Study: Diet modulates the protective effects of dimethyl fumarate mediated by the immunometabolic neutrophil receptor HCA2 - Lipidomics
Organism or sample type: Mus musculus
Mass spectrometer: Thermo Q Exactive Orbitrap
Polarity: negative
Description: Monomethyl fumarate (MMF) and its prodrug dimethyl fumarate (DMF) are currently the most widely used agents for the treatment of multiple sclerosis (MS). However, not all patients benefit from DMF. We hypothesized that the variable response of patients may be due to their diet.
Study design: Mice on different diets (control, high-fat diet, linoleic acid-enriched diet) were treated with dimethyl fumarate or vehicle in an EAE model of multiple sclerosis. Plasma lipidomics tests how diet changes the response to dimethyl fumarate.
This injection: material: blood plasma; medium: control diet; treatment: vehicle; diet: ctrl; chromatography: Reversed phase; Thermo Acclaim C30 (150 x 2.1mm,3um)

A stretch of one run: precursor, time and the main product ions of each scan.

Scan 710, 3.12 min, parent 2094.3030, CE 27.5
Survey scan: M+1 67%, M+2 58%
large [> 50 %]: [480.3102]
medium [10–50 %]: [236.1562 / 255.2335 / 335.0277 / 419.5035 / 444.8561 / 657.1667 / 811.9794 / 1388.5658 / 1621.1248]

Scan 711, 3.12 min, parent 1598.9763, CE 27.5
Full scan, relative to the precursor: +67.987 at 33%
large [> 50 %]: [112.9870]
medium [10–50 %]: [255.2324 / 365.6067 / 480.3105 / 481.3158 / 608.4668 / 1085.5363]
small [≤ 10 %]: [178.3793 / 185.3011 / 233.3671]

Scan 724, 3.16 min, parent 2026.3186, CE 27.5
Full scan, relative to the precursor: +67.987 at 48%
large [> 50 %]: [255.2331 / 480.3098]
medium [10–50 %]: [481.3147]
small [≤ 10 %]: [224.0699 / 256.2356]

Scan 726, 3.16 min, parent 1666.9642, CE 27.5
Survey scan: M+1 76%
large [> 50 %]: [174.6895 / 381.1602 / 573.0693 / 642.0156 / 649.5421 / 970.8954]
medium [10–50 %]: [138.6029 / 149.3461 / 164.8345 / 193.7751]

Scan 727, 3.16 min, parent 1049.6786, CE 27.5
large [> 50 %]: [255.2332 / 480.3094]
medium [10–50 %]: [91.9714 / 91.9765]
small [≤ 10 %]: [162.0928 / 491.8101]

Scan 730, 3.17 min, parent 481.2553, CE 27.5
large [> 50 %]: [256.2366]
medium [10–50 %]: [224.0698 / 255.2332]
small [≤ 10 %]: [225.0732]

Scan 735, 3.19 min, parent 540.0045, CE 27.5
large [> 50 %]: [255.2332]
medium [10–50 %]: [480.3096]
small [≤ 10 %]: [224.0697]

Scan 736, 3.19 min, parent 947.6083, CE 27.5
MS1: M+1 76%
large [> 50 %]: [255.2332 / 452.2785]
small [≤ 10 %]: [91.9724 / 91.9787 / 196.0391]

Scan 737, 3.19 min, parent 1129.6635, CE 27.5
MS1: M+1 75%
large [> 50 %]: [112.9870]
medium [10–50 %]: [91.9730]
small [≤ 10 %]: [249.2455 / 342.8982 / 763.6003 / 963.9615]

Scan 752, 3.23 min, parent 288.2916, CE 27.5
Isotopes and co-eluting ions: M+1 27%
large [> 50 %]: [288.2926]
small [≤ 10 %]: [91.9746 / 91.9797]

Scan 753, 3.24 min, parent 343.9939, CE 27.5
large [> 50 %]: [91.9729 / 256.0159 / 300.0047]
medium [10–50 %]: [91.9791 / 103.9207 / 227.9841 / 254.9598 / 343.9943]

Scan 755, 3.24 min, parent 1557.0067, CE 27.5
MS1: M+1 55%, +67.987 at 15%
large [> 50 %]: [255.2333 / 480.3098 / 506.3266]
medium [10–50 %]: [281.2490]
small [≤ 10 %]: [138.6633 / 158.0317 / 204.8645 / 218.1334 / 224.0709 / 1434.0347]

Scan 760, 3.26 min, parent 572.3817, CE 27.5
large [> 50 %]: [287.2862]
medium [10–50 %]: [91.9733 / 512.3624]
small [≤ 10 %]: [91.9796 / 224.0696 / 287.2536]

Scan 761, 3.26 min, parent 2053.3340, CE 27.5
large [> 50 %]: [255.2341 / 480.3099]
medium [10–50 %]: [187.6970 / 210.6632 / 213.4408 / 275.0123 / 514.0838 / 651.0657 / 1185.9136 / 1210.7385]

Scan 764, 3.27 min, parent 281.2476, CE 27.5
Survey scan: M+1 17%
large [> 50 %]: [281.2487]
small [≤ 10 %]: [91.9762]

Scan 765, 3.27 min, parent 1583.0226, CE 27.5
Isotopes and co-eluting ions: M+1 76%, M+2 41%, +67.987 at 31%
large [> 50 %]: [281.2488 / 506.3246]
medium [10–50 %]: [255.2332 / 480.3078]
small [≤ 10 %]: [224.0694 / 246.7762 / 349.1839 / 436.0260 / 462.7066 / 644.3170]

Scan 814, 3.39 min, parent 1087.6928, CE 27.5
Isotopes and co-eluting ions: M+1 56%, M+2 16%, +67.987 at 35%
large [> 50 %]: [281.2488 / 506.3258]
medium [10–50 %]: [91.9754]
small [≤ 10 %]: [224.0694 / 238.2612 / 812.8992 / 863.0444 / 1077.4379]

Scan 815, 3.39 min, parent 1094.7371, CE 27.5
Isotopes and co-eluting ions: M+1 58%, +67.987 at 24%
large [> 50 %]: [91.9748 / 281.2491 / 288.2930 / 506.3237 / 513.3684]
medium [10–50 %]: [188.9722 / 963.7893 / 1092.9880]

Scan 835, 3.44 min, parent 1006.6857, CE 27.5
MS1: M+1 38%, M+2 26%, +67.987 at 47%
large [> 50 %]: [91.9778 / 288.2935]
medium [10–50 %]: [71.9439 / 243.0482 / 326.3401 / 387.1433 / 585.5787]

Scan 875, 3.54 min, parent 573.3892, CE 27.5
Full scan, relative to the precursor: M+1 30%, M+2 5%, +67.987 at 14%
large [> 50 %]: [288.2925]
medium [10–50 %]: [224.0689 / 513.3643]
small [≤ 10 %]: [89.9693 / 91.9738 / 91.9788 / 92.8942 / 157.0231 / 219.0857 / 509.5506]

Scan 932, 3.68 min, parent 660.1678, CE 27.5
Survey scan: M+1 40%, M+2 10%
large [> 50 %]: [602.1627]
medium [10–50 %]: [511.1573 / 526.1829 / 570.1721]
small [≤ 10 %]: [66.9097 / 91.9748 / 182.9629 / 525.1738 / 540.1593 / 603.9357]

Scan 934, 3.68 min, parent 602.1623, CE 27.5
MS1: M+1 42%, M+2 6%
large [> 50 %]: [91.9762]
medium [10–50 %]: [89.9379 / 127.0970 / 314.6955 / 316.8369 / 511.1551 / 602.1652]

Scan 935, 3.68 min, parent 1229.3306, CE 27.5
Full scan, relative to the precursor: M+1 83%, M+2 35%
large [> 50 %]: [91.9770 / 527.1895 / 615.1708]
medium [10–50 %]: [95.1012 / 131.9695 / 512.1672 / 598.8862 / 787.5447 / 919.3334]

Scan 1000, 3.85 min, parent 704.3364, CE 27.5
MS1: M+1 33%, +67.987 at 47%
large [> 50 %]: [112.9872]
medium [10–50 %]: [91.9745 / 220.1302 / 438.3406 / 496.7174]

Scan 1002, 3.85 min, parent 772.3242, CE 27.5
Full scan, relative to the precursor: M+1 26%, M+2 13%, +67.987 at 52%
large [> 50 %]: [91.9766 / 112.9874]
medium [10–50 %]: [75.8735 / 400.9258 / 532.5545 / 540.8809]

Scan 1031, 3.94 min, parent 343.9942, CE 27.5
large [> 50 %]: [256.0152 / 300.0053 / 343.9989]
medium [10–50 %]: [60.9401 / 91.9734 / 91.9780 / 158.9633 / 227.9850 / 260.1878]

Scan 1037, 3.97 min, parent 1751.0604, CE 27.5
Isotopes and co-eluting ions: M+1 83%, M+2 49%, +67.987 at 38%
large [> 50 %]: [508.3411]
medium [10–50 %]: [124.3844 / 180.9726 / 283.2639 / 1314.4751 / 1392.2109]

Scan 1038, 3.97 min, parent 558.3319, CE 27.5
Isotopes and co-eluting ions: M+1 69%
large [> 50 %]: [283.2645]
medium [10–50 %]: [91.9773 / 508.3416]
small [≤ 10 %]: [210.9916 / 219.9530 / 224.0707 / 316.6575 / 405.8376 / 550.6081]

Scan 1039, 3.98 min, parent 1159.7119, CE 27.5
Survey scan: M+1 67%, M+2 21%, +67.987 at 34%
large [> 50 %]: [112.9871]
medium [10–50 %]: [283.2641 / 508.3409]
small [≤ 10 %]: [91.9724 / 91.9789]

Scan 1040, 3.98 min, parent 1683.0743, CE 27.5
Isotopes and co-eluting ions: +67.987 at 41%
large [> 50 %]: [508.3396]
medium [10–50 %]: [283.2641 / 450.1967 / 650.9131 / 695.8254 / 1031.1218 / 1335.3373]
small [≤ 10 %]: [122.2388 / 154.6126 / 263.7448]

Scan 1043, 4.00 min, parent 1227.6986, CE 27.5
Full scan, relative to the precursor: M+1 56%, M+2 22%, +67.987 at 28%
large [> 50 %]: [112.9872]
medium [10–50 %]: [91.9738]
small [≤ 10 %]: [283.2645 / 310.0564 / 475.1466 / 633.8527]

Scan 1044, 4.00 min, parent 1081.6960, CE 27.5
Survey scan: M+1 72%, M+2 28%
large [> 50 %]: [283.2654 / 508.3420]
medium [10–50 %]: [91.9720 / 91.9780 / 93.8711 / 370.1828 / 615.5233]
small [≤ 10 %]: [258.0151 / 269.1987 / 357.9492]

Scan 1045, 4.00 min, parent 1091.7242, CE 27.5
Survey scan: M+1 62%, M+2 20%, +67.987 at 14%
large [> 50 %]: [283.2642 / 508.3409]
small [≤ 10 %]: [91.9762 / 224.0697]

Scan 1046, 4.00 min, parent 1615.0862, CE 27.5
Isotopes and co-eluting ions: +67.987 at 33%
large [> 50 %]: [283.2643 / 508.3412]
medium [10–50 %]: [284.2679 / 509.3445]
small [≤ 10 %]: [224.0703]

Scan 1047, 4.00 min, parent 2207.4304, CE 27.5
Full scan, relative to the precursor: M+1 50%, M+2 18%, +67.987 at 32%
large [> 50 %]: [283.2646 / 508.3408]
medium [10–50 %]: [509.3420]
small [≤ 10 %]: [224.0691 / 272.1146 / 380.1941 / 1124.6416 / 1734.2587]

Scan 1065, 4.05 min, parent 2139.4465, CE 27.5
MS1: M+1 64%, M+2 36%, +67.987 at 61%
large [> 50 %]: [283.2645 / 508.3412]
medium [10–50 %]: [509.3452]
small [≤ 10 %]: [224.0712 / 284.2679]

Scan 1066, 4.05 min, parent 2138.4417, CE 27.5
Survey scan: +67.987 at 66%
large [> 50 %]: [283.2645 / 508.3413]
small [≤ 10 %]: [262.7422 / 301.7944 / 326.3399 / 472.8032 / 564.0427 / 954.8038 / 1779.4574]

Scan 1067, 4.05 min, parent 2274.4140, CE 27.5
large [> 50 %]: [283.2657 / 508.3395]
medium [10–50 %]: [287.0807 / 326.7687 / 331.4271 / 351.0806 / 355.6174 / 546.7858 / 713.9457 / 972.4995]

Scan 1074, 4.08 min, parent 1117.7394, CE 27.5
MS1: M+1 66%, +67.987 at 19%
large [> 50 %]: [283.2634 / 309.2810 / 508.3396 / 534.3562]
medium [10–50 %]: [91.9738]

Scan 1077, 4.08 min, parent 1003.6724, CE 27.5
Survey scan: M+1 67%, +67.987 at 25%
large [> 50 %]: [283.2643]
medium [10–50 %]: [480.3093]
small [≤ 10 %]: [196.0382]

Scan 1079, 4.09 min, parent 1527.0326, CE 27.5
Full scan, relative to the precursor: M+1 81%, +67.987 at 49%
large [> 50 %]: [283.2644 / 480.3097]
medium [10–50 %]: [182.8288 / 281.8129 / 283.2922 / 701.5013 / 878.3751 / 905.0779]
small [≤ 10 %]: [127.4934 / 318.9372]

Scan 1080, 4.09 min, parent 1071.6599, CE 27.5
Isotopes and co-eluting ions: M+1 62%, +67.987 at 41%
large [> 50 %]: [283.2644 / 480.3099]
medium [10–50 %]: [91.9750]
small [≤ 10 %]: [90.0568 / 490.8445 / 653.2825 / 730.6658]

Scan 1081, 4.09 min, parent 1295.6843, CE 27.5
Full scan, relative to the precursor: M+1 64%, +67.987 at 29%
large [> 50 %]: [112.9869]
medium [10–50 %]: [91.9715 / 91.9777 / 180.9743]
small [≤ 10 %]: [94.8875 / 221.0999 / 316.2003 / 452.6996 / 813.4475]

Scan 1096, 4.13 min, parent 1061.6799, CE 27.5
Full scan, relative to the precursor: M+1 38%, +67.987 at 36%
large [> 50 %]: [91.9724 / 91.9788 / 283.2642 / 538.3162]
medium [10–50 %]: [75.9235 / 459.6519 / 788.2001 / 947.4042]

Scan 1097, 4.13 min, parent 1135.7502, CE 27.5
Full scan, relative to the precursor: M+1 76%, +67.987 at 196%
large [> 50 %]: [89.0255 / 91.9769 / 718.6594]
medium [10–50 %]: [176.9995 / 203.9597 / 410.0758 / 414.9991 / 460.3820]

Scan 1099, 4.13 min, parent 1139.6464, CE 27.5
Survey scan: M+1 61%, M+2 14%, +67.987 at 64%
large [> 50 %]: [283.2651 / 480.3109]
medium [10–50 %]: [91.9721 / 91.9784 / 195.1139 / 208.9170 / 225.1508 / 986.0542]

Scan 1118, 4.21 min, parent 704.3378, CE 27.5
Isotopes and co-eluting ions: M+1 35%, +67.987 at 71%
large [> 50 %]: [91.9746]
medium [10–50 %]: [112.9871 / 233.7694 / 289.8595 / 481.2368 / 621.9276]

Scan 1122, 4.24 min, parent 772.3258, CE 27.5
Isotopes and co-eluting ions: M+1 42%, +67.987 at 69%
large [> 50 %]: [91.9771]
medium [10–50 %]: [97.0860 / 107.9090 / 137.0248 / 279.7369 / 280.2395 / 392.1007]

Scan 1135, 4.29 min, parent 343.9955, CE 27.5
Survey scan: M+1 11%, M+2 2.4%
large [> 50 %]: [91.9761 / 300.0052 / 343.9958]
medium [10–50 %]: [54.0318 / 99.9704 / 103.9213 / 245.9936 / 256.0159 / 269.8928]

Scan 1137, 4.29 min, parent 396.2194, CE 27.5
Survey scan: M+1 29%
large [> 50 %]: [396.2180]
small [≤ 10 %]: [51.7366 / 91.9762 / 103.5738 / 114.4753 / 169.6294 / 272.7527]

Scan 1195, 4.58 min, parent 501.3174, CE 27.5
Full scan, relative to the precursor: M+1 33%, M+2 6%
large [> 50 %]: [501.3146]
small [≤ 10 %]: [51.0217 / 55.0222 / 75.0272 / 91.9758 / 242.8321 / 407.9369 / 415.1980 / 470.9091]

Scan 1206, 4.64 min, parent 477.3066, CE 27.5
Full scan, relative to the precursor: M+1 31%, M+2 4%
large [> 50 %]: [477.3044]
medium [10–50 %]: [96.9611]
small [≤ 10 %]: [53.0337 / 53.0358 / 91.9724 / 91.9775 / 231.9576 / 378.9698 / 394.9257 / 423.2941]

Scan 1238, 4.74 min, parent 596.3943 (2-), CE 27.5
large [> 50 %]: [311.2956 / 536.3724]
small [≤ 10 %]: [91.9725 / 91.9784 / 224.0696 / 242.0816 / 311.3289 / 358.1825 / 381.2418 / 425.6836]

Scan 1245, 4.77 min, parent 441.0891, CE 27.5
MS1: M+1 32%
large [> 50 %]: [441.0882]
small [≤ 10 %]: [91.9747 / 219.8229 / 405.0860]

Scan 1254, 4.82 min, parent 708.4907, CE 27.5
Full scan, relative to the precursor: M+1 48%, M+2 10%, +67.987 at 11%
large [> 50 %]: [708.4885]
medium [10–50 %]: [91.9764 / 141.0098 / 219.9371]
small [≤ 10 %]: [82.0963 / 106.9933]

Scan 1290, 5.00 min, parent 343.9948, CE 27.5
large [> 50 %]: [256.0162 / 300.0053]
medium [10–50 %]: [91.9766 / 227.9844 / 343.9949]

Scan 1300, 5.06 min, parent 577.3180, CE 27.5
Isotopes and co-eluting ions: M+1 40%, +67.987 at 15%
large [> 50 %]: [465.3046]
small [≤ 10 %]: [91.9737 / 96.9612 / 465.3734 / 577.3152]

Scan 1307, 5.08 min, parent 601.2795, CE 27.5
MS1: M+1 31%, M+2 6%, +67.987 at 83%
large [> 50 %]: [465.3042]
medium [10–50 %]: [91.9745]
small [≤ 10 %]: [179.8899 / 219.9147 / 270.9614 / 279.0281 / 465.3647 / 525.0590 / 538.1948]

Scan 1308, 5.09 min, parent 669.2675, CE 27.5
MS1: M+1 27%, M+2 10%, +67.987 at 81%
large [> 50 %]: [465.3047]
small [≤ 10 %]: [91.9727 / 91.9777 / 481.9052 / 533.2925]

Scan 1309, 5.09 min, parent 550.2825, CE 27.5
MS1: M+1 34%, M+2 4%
large [> 50 %]: [465.3046]
medium [10–50 %]: [550.2804]
small [≤ 10 %]: [61.9884 / 91.9741 / 96.9613]

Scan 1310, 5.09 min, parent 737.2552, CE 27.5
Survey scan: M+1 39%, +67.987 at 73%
large [> 50 %]: [465.3045]
medium [10–50 %]: [533.2951]
small [≤ 10 %]: [91.9775 / 112.9873 / 210.7879 / 268.7900 / 682.2278 / 708.4911]

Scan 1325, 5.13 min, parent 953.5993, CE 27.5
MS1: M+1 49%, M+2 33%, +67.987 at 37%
large [> 50 %]: [91.9733 / 465.3058]
medium [10–50 %]: [178.0429 / 272.7703]

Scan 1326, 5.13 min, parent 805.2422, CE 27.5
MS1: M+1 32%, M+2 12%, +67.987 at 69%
large [> 50 %]: [91.9757 / 465.3030]
medium [10–50 %]: [62.9636 / 112.9872 / 398.2154 / 533.2946]

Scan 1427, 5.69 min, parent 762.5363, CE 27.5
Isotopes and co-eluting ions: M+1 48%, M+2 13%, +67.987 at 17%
large [> 50 %]: [762.5341]
medium [10–50 %]: [91.9749]
small [≤ 10 %]: [82.0598 / 87.9506 / 139.1413 / 177.9814 / 718.9659]

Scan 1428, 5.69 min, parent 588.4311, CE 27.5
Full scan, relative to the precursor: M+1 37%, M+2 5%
large [> 50 %]: [336.2214]
medium [10–50 %]: [91.9734 / 350.2364 / 588.4303]
small [≤ 10 %]: [71.9968 / 91.9786 / 201.2032 / 364.2535]

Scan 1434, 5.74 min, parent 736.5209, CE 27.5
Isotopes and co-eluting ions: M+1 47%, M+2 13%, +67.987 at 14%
large [> 50 %]: [736.5197]
small [≤ 10 %]: [91.9738 / 98.0966 / 494.4991]

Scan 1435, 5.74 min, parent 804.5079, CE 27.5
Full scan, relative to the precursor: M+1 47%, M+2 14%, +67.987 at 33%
large [> 50 %]: [736.5190]
medium [10–50 %]: [91.9751]
small [≤ 10 %]: [98.0389 / 180.1095 / 544.6404 / 719.4763 / 784.2607]

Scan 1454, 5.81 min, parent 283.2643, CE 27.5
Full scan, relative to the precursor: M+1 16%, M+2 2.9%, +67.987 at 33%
large [> 50 %]: [283.2645]
small [≤ 10 %]: [91.9759]

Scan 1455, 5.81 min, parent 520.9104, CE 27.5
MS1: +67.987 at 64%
large [> 50 %]: [91.9753]
medium [10–50 %]: [97.0777 / 123.9454 / 185.0150 / 250.2919 / 251.0686 / 268.8634 / 481.5459]

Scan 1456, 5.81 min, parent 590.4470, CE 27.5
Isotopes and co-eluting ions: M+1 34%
large [> 50 %]: [590.4460]
medium [10–50 %]: [283.2637 / 284.2679 / 365.3420]
small [≤ 10 %]: [91.9744 / 224.0704 / 236.7471 / 338.2198 / 350.2386 / 439.4234]

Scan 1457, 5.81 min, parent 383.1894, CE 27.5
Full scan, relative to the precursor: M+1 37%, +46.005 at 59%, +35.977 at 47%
large [> 50 %]: [116.9299 / 383.1898]
medium [10–50 %]: [99.9268 / 115.9219]
small [≤ 10 %]: [91.9751 / 100.9349 / 255.9790 / 339.2012 / 353.1798 / 371.1904]

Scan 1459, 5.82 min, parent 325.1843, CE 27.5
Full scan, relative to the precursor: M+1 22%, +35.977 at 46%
large [> 50 %]: [325.1846]
small [≤ 10 %]: [91.9731 / 91.9781 / 131.1087 / 141.8899 / 145.1717 / 159.8507 / 167.2165]

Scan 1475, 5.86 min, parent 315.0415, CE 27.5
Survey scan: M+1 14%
large [> 50 %]: [315.0417]
medium [10–50 %]: [271.0515]
small [≤ 10 %]: [91.9775 / 289.0607]

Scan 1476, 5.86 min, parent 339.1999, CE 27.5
large [> 50 %]: [339.1999]
small [≤ 10 %]: [76.9225 / 91.9728 / 91.9774]

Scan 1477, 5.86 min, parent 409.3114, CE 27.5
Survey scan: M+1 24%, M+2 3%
large [> 50 %]: [409.3116]
small [≤ 10 %]: [80.8742 / 91.9739 / 188.7884 / 309.7720]

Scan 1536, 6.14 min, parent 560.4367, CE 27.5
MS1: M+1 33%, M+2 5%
large [> 50 %]: [560.4349]
small [≤ 10 %]: [58.0397 / 63.0950 / 91.9780 / 275.1889 / 465.9787]

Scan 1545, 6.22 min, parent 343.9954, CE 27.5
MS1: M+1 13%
large [> 50 %]: [300.0049 / 343.9951]
medium [10–50 %]: [91.9733 / 103.9214 / 140.8856 / 174.1580 / 174.8050 / 256.0155 / 304.9895]

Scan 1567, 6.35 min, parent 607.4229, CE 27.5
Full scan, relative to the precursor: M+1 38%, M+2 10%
large [> 50 %]: [91.9752]
medium [10–50 %]: [50.9189 / 69.9935 / 83.8940 / 166.9241 / 191.2443 / 601.1376]

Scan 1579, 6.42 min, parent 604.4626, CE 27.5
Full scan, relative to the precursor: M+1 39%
large [> 50 %]: [604.4619]
medium [10–50 %]: [91.9756 / 350.2381]
small [≤ 10 %]: [54.0260 / 91.9809 / 94.1225 / 99.9827 / 392.2492]

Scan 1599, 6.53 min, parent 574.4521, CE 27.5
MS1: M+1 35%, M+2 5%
large [> 50 %]: [574.4514]
small [≤ 10 %]: [63.8307 / 91.9770]

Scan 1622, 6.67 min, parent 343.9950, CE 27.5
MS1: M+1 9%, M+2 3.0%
large [> 50 %]: [256.0162 / 300.0048 / 343.9949]
medium [10–50 %]: [52.0697 / 70.0999 / 103.9212 / 315.3426]

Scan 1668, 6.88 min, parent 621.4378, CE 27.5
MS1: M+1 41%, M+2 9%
large [> 50 %]: [91.9723 / 91.9783 / 409.0960 / 482.1326]
medium [10–50 %]: [87.9829 / 409.7790]

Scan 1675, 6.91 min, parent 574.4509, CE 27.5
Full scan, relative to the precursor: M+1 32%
large [> 50 %]: [574.4514]
small [≤ 10 %]: [91.9726 / 91.9778 / 113.8607 / 278.2298 / 513.8625]

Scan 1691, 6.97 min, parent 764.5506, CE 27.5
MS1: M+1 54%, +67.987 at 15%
large [> 50 %]: [279.2333 / 764.5512]
medium [10–50 %]: [277.2175]
small [≤ 10 %]: [84.9539 / 91.9774 / 191.8659 / 351.3868]

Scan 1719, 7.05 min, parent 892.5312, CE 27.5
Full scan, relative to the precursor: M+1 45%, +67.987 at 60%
large [> 50 %]: [91.9764 / 112.9870]
medium [10–50 %]: [89.0249 / 91.9714 / 140.0609 / 289.8133 / 309.8761 / 721.5139 / 857.0043]

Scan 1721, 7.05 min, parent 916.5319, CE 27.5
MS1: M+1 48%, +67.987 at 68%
large [> 50 %]: [112.9872]
medium [10–50 %]: [91.9729 / 91.9790 / 205.1599 / 277.1810 / 278.1843 / 389.2336 / 607.4028 / 608.4037 / 729.8757]

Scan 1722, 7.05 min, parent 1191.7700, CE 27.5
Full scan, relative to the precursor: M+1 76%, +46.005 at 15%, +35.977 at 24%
large [> 50 %]: [91.9734 / 221.1552]
medium [10–50 %]: [91.9798 / 277.1818 / 532.8826 / 533.2816 / 607.3961 / 751.4467 / 969.6032 / 1086.7281]

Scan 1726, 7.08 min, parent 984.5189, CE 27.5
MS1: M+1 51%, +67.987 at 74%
large [> 50 %]: [112.9872]
medium [10–50 %]: [91.9716 / 91.9779 / 563.2308 / 655.3574]

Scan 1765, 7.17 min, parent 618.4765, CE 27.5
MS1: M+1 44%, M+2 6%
large [> 50 %]: [618.4776]
medium [10–50 %]: [91.9769]
small [≤ 10 %]: [364.2540 / 460.4703 / 570.2654]

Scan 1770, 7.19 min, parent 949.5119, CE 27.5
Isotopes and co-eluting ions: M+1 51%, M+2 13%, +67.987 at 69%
large [> 50 %]: [112.9871]
medium [10–50 %]: [91.9758]
small [≤ 10 %]: [180.9745 / 219.8682 / 752.9160]

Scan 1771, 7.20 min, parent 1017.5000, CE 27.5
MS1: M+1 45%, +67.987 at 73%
large [> 50 %]: [91.9752 / 112.9872]
medium [10–50 %]: [180.9749 / 248.9629]
small [≤ 10 %]: [122.0296 / 218.1104 / 485.1515]

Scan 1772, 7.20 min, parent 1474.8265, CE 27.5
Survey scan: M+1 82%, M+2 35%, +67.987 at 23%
large [> 50 %]: [405.1518]
medium [10–50 %]: [154.0526 / 169.0238 / 179.0571 / 481.8982 / 698.5681]

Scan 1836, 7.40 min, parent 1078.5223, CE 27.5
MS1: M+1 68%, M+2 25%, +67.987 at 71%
large [> 50 %]: [112.9872]
medium [10–50 %]: [91.9771]
small [≤ 10 %]: [135.1545 / 135.9300 / 813.2264 / 958.8816]

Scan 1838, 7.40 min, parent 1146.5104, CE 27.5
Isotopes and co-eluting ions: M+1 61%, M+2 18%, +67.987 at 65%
large [> 50 %]: [112.9869]
medium [10–50 %]: [91.9750 / 180.9742 / 424.2098 / 573.7678 / 761.0431 / 844.3645 / 1043.4229 / 1077.7634]
small [≤ 10 %]: [206.9391]

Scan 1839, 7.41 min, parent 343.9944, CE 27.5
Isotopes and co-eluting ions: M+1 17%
large [> 50 %]: [256.0156 / 300.0053 / 343.9921]
medium [10–50 %]: [91.9767 / 260.8294]

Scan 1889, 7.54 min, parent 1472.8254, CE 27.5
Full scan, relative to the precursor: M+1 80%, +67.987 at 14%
large [> 50 %]: [306.0820 / 1472.8180]
medium [10–50 %]: [121.8740 / 341.6842 / 1316.0303]

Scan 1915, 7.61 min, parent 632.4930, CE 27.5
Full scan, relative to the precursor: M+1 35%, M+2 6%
large [> 50 %]: [632.4924]
medium [10–50 %]: [91.9738]
small [≤ 10 %]: [69.9181 / 124.9201 / 248.3084 / 364.2529 / 406.7137 / 570.3666]

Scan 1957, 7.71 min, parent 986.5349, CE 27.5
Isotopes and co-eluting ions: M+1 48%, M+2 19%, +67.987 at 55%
large [> 50 %]: [112.9872]
medium [10–50 %]: [91.9745]
small [≤ 10 %]: [696.5587 / 879.0362 / 943.6286]

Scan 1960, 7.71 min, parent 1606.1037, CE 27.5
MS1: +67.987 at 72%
large [> 50 %]: [279.2331 / 303.2327]
medium [10–50 %]: [253.2174 / 254.2210 / 280.2373 / 304.2358 / 611.3542 / 676.0500 / 790.5414 / 1172.6062]

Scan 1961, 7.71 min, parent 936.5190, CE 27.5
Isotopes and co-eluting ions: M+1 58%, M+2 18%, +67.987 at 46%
large [> 50 %]: [112.9872]
medium [10–50 %]: [91.9727]
small [≤ 10 %]: [78.0118 / 91.9790 / 170.9439 / 665.9414]
